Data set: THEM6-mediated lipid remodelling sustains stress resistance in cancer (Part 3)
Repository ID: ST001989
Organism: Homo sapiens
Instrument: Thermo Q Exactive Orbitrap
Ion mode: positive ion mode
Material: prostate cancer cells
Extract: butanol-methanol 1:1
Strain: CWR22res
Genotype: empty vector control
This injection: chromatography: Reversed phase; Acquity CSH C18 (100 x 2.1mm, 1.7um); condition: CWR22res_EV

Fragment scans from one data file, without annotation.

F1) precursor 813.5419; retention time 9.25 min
59.9722 6
88.9528 7
184.0730 100
185.0755 48
186.0774 19
207.9974 65
208.2511 7
469.7702 8
606.5521 9
813.5396 15

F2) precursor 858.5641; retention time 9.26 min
69.9855 6
78.0185 6
111.0153 7
184.0727 100
205.1742 8
215.8004 7
217.8386 7
231.2453 9
359.1673 7
618.2385 8
760.5784 21

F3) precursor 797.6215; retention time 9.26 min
86.0962 4
146.9814 7
184.0728 100
185.0759 7
625.5172 8
786.6063 5

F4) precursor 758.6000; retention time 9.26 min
184.0728 100
758.5954 7

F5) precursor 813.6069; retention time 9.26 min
69.9317 6
125.0052 8
184.0728 100
185.0771 19
186.0776 16
207.9976 67
663.1660 9
813.6164 9

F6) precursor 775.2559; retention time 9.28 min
70.9877 5
98.8960 4
107.8879 5
174.0974 5
184.0729 100
185.0762 10
341.3733 5
355.0680 13
356.0693 11
371.0992 6
391.6782 5
430.7909 5
651.2715 6
674.1476 6

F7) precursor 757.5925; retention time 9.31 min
149.9067 5
184.0727 100
185.0779 10
288.3367 5

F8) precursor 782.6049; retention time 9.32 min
86.0962 5
146.9812 9
184.0728 100
599.4983 7
723.4930 6

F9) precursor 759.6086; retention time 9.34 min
184.0728 100
185.0760 13
759.5989 7

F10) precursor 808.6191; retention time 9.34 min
86.0962 7
146.9816 26
184.0728 100
603.5314 6
625.5146 33
749.5024 19

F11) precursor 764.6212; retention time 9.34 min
184.0728 100
185.0779 10
186.0777 14
387.2873 25
618.3235 6
677.0461 6
744.5905 6

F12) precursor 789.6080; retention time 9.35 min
184.0727 100
185.0764 36
186.0772 20
789.6068 9

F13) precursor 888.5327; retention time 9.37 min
63.0193 27
64.9407 26
64.9913 26
65.9947 25
138.8223 31
167.8922 31
325.7807 36
338.0495 33
342.1149 30
605.5418 100
642.1161 34

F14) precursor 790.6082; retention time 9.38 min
184.0726 16
186.0783 4
605.5485 100

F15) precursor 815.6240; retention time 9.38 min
184.0726 100
185.0765 31
186.0776 27
214.2217 8
297.8922 9
336.8677 9
405.7935 9
426.4869 8
430.5035 12
815.6171 15

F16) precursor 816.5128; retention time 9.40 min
171.2224 5
184.0730 10
430.1205 5
491.1632 5
577.5167 100
631.5646 63
744.8586 5
757.5046 5

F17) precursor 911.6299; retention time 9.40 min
68.1005 12
71.8830 14
187.1195 16
226.2436 16
589.5361 16
632.5645 48
633.5681 35
634.5748 100

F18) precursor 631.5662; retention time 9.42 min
103.0034 87
144.8473 80
270.8248 90
359.1864 88
418.9764 98
436.7754 100
522.5704 87
585.6185 99

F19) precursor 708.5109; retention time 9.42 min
218.9427 41
551.3278 55
607.3846 91
663.4520 100

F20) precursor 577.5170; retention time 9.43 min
50.7274 61
54.7187 60
66.4104 62
104.1988 77
109.6603 69
111.4160 63
120.7718 83
130.3644 76
439.8764 80
450.4231 100
508.6270 89

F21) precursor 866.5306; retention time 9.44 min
97.1292 6
155.8148 6
319.3012 6
341.3047 25
627.5330 100

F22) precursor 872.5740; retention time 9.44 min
95.9923 12
96.0933 10
104.0244 10
127.8849 11
167.0328 13
184.0725 100
377.9985 13
378.6895 13
439.9721 13
507.5894 13
774.5975 28
805.1671 14
856.3221 15

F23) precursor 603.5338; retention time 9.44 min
61.0438 72
164.1635 94
571.8174 100
586.7338 96

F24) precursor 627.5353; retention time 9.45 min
69.9549 68
95.0088 85
210.8331 85
324.1507 100
349.3469 86
471.7623 92

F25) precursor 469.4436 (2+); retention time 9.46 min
67.0541 20
71.6821 17
72.2609 17
98.6661 20
113.0306 21
232.7407 21
268.3003 35
326.2943 35
341.3507 100
728.5261 30
781.5299 28

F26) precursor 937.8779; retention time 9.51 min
89.9012 29
115.8505 31
341.3508 100
434.2521 34
449.4261 33
651.5775 82

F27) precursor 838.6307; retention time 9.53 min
59.6981 8
64.3835 7
88.2839 9
110.3254 7
111.5804 8
117.6706 7
122.2823 8
184.0727 100
189.5639 12
233.3886 9
456.9811 11

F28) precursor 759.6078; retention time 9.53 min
81.8692 4
184.0728 100
185.0762 11
256.2610 4
368.8605 4
456.0457 6
505.1204 6
759.6060 7

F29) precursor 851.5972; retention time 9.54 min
85.1011 36
95.0004 38
184.0725 68
237.1186 44
260.7354 40
521.4768 42
543.6002 45
591.5646 100
776.3258 51

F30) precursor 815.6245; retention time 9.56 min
86.8962 5
184.0730 100
185.0761 22
186.0776 18
310.8678 6
815.6210 6

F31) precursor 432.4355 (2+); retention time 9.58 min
88.2487 16
91.2946 30
91.8869 16
97.3965 20
115.8888 16
132.8227 16
154.9251 17
157.4581 16
173.9550 16
328.8881 20
432.4330 100
469.3191 17
473.5921 16
643.5912 16

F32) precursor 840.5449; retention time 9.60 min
184.0725 100
185.0755 16
186.0768 15
217.2197 14
303.7161 14
396.0751 15
449.6779 16
514.8403 18
519.1307 18
609.1309 16
683.4958 61
742.5702 61
786.6865 15
801.1645 16

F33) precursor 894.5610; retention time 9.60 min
80.0689 40
98.1197 44
122.0110 40
424.7226 44
796.5745 100
833.2737 59

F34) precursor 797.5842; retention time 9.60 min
184.0728 100
185.0764 11

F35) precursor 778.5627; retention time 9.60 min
79.0541 7
101.0180 5
117.9669 5
184.0728 100
185.0761 20
186.0770 18
187.0814 6
385.2715 19
386.2748 43
387.2787 26
392.2928 7
393.2969 11
490.8799 6
720.5863 9

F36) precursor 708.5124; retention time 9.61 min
62.0685 17
264.1370 24
607.3873 70
624.4965 22
659.7548 26
663.4487 100

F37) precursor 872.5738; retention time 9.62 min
64.9270 9
79.1023 9
177.8779 9
184.0727 100
245.0627 9
382.8590 10
774.5955 28

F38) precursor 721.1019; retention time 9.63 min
184.0728 100
185.0762 8

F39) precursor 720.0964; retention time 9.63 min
184.0728 100

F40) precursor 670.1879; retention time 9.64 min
65.0007 30
229.1994 36
239.0938 45
250.1477 32
255.2645 40
355.0703 77
359.0258 99
429.0862 100
452.7729 41
522.8688 41
659.9790 44

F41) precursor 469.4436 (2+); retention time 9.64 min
82.4603 22
91.2922 25
108.9625 23
147.8883 25
268.3003 28
269.9951 27
326.2947 29
341.3516 100
384.2863 41
415.4697 24
469.4443 41
476.2926 30
582.5887 25
834.2837 28

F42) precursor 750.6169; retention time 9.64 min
74.8810 5
76.0921 5
136.0288 6
139.9193 6
171.9235 6
184.0728 100
185.0762 38
186.0773 44
302.8829 7
502.0360 8
565.6901 8
632.7327 7

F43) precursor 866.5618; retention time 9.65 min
73.0978 21
292.7927 22
319.9774 21
344.0813 21
505.6609 23
530.6054 21
630.7774 22
709.5057 67
768.5839 100

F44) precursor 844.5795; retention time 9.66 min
184.0729 100
274.2004 7
563.1176 10
659.5913 11
746.5942 17

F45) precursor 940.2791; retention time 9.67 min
71.8875 36
73.0469 45
100.0004 33
167.0562 37
237.0785 41
303.1772 41
355.0706 100
357.0680 76
359.0275 55
371.1022 53

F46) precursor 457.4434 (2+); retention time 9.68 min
78.2970 31
83.9801 30
101.8827 32
109.0732 32
141.0079 37
327.4656 41
341.3523 100
393.2426 40
439.6075 41
457.4421 99
742.1094 39
904.7389 40

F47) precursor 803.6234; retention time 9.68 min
166.0878 6
184.0730 100
185.0766 24
186.0770 25
321.3469 8
330.8833 7
385.2733 9
432.0879 8
433.3347 9
760.2377 8
803.6213 10

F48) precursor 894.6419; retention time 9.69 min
102.1237 30
366.1066 36
407.1882 31
423.7220 41
586.4413 34
617.5815 100
810.8937 37

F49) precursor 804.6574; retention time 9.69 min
184.0727 100
187.2000 5
199.9211 5
271.7786 5
303.7316 6
401.8773 5
619.5628 67
710.0491 6
746.5988 13

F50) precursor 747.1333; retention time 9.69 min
184.0728 100
185.0763 13

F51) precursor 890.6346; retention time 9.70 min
102.8703 22
264.2671 100
523.9562 24
573.2929 23
630.6094 32

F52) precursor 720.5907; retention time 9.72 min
184.0728 100
720.5873 7

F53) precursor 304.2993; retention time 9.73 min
50.0472 5
63.0616 6
78.0020 6
99.9359 6
111.1165 33
126.8805 7
145.1519 7
199.1684 11
292.0637 7
304.2986 100

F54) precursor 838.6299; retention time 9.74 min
184.0728 100
838.6176 4

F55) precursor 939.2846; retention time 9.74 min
148.0851 73
229.8843 84
237.0777 75
723.0436 100

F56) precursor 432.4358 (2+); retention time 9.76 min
63.8588 7
66.4435 8
95.8587 8
105.9321 9
111.6941 8
268.2984 13
292.2725 9
309.3308 11
341.3482 10
432.4352 100
531.7101 10
544.9751 10
594.4569 9
822.3783 10

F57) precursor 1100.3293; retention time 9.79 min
117.9408 77
153.9496 75
208.1647 77
224.8781 78
391.0414 98
463.3576 100
529.2162 89

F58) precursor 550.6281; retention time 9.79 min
56.0602 6
68.8084 6
70.4255 7
173.5274 9
455.3134 8
550.6255 100

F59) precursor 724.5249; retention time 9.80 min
53.0195 30
106.9412 32
156.8213 34
164.0084 66
264.0612 35
352.7281 42
370.0514 44
490.7913 40
629.7554 39
636.8556 44
681.4813 76
724.5155 100

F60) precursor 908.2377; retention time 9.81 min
223.0621 30
330.8854 38
355.0691 100
371.0998 45
473.9545 34
775.3512 35

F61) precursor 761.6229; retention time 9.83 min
184.0728 100
185.0761 13

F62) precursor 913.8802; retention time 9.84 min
88.1120 47
140.1559 48
161.8968 47
292.9455 56
341.3527 100
508.7238 63
516.0821 56
627.5782 92
654.4036 58
691.2515 61
793.8869 54

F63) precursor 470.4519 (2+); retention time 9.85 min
85.9889 22
96.0125 27
157.2186 21
176.8779 26
193.3178 25
211.5016 27
259.5645 23
267.8743 29
301.0479 25
327.3043 25
341.3518 100
470.4463 87
662.7943 30

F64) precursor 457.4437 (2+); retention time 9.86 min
91.2950 13
201.0785 12
268.2982 18
279.2561 11
314.2954 20
314.3275 13
314.8335 10
341.3515 100
360.2884 15
392.5817 12
457.4427 86
461.7172 10
551.5140 13
688.4734 13

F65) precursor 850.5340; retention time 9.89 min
60.9780 14
79.0266 15
86.0574 19
361.2732 100
361.8411 18
392.2887 36
469.3109 19
510.3630 18

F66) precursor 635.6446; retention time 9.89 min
69.1046 8
73.9510 10
74.6627 6
77.2092 7
89.8156 6
91.2938 7
91.5176 8
93.6812 6
114.1945 7
139.3316 8
252.2685 10
635.6447 100

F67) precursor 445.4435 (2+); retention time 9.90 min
78.3002 11
91.2948 11
114.8138 12
158.2180 11
188.7972 12
192.7024 12
196.6308 14
220.7051 12
314.3277 25
336.2853 13
336.3619 12
341.3539 14
445.4411 100
714.5206 14

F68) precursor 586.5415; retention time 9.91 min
56.0600 97
93.9268 86
102.0808 82
226.8349 98
284.6888 98
322.6925 100

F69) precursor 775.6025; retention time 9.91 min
184.0728 100
185.0763 20
186.0782 10
732.4944 6
775.6116 6

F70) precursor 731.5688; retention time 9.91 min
339.2877 55
340.2917 100
341.2942 91
538.8491 35
570.3501 42
591.7253 41
726.9431 39

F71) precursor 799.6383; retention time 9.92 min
184.0728 100
185.0758 13
799.6296 9

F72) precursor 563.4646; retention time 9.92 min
114.1092 10
265.0112 9
319.1055 9
504.7344 9
563.4625 100

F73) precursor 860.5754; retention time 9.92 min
70.1036 6
99.0548 7
174.8569 7
184.0728 100
339.8362 7
463.6991 9
491.4377 7
582.2987 8
711.6455 10
762.5933 21

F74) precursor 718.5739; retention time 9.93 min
59.6608 10
62.3930 9
74.5924 10
79.4985 12
96.6668 12
107.8148 11
137.5418 12
153.9861 11
160.4504 14
184.0728 100
193.7159 13
232.6648 13
451.5679 17

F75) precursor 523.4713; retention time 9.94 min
61.0651 49
66.0541 56
90.9244 53
327.3652 60
406.1601 55
523.4727 100

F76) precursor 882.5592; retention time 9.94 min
70.9030 25
137.0765 27
146.9812 32
173.2165 35
220.8353 28
418.2222 29
430.5237 33
725.5026 72
775.1290 34
784.5740 100
846.9869 34

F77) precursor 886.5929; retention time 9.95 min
163.2060 6
184.0729 100
190.0661 6
234.8228 5
355.1096 5
530.7682 6
545.6297 6
643.6226 9
788.6053 17

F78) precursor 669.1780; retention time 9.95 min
59.9021 76
279.2242 93
324.1938 93
580.2020 100

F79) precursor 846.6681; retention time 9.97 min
61.9942 5
67.0459 7
79.0819 6
184.0727 100
198.0340 6
248.0897 8
264.3040 7
318.2527 6
417.7951 7
485.0428 8
541.1184 8
703.1917 8
788.6110 16

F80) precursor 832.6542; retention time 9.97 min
63.0254 5
102.1090 6
104.0958 6
136.9578 6
184.0728 100
189.9559 7
351.7301 7
424.7198 9
788.6083 24
828.4698 8

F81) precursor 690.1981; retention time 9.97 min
55.9012 8
77.0079 9
123.0321 8
257.9159 9
327.2884 100
363.0247 19
364.2595 12
397.8773 12
431.0864 13
433.0844 19
434.0818 12
435.0839 17
514.2847 11
563.1562 10

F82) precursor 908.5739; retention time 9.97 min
146.9817 23
267.0521 14
500.8450 16
627.5327 23
751.5198 33
772.3604 14
810.5948 100

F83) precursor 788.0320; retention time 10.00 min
184.0728 100

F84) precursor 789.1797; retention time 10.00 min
184.0728 100
185.0764 12

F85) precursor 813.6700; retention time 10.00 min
184.0728 100
185.0767 18
186.0768 4

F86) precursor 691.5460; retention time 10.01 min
146.0616 45
178.0658 47
292.7278 45
327.2869 76
328.2924 100
415.1350 53

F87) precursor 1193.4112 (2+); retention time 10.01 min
165.4560 7
184.0728 100
309.2104 11
542.2922 10
543.7100 12
751.5215 20
788.6126 46
789.6177 23
810.5931 74
811.5986 41
836.1047 12
1216.3805 14
1599.2218 20
1816.2985 15

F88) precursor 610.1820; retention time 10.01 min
266.8156 21
355.0703 100
385.8970 22
548.5732 25

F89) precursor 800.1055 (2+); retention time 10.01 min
146.9811 9
184.0728 100
185.0765 7
627.5306 10
628.5349 8
751.5206 14
752.5248 13
788.6136 24
789.6183 20
810.5959 40
811.5983 30
812.6088 5

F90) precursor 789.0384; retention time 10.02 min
184.0728 100
185.0763 6

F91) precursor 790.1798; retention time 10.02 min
184.0728 100
185.0764 23
186.0770 8
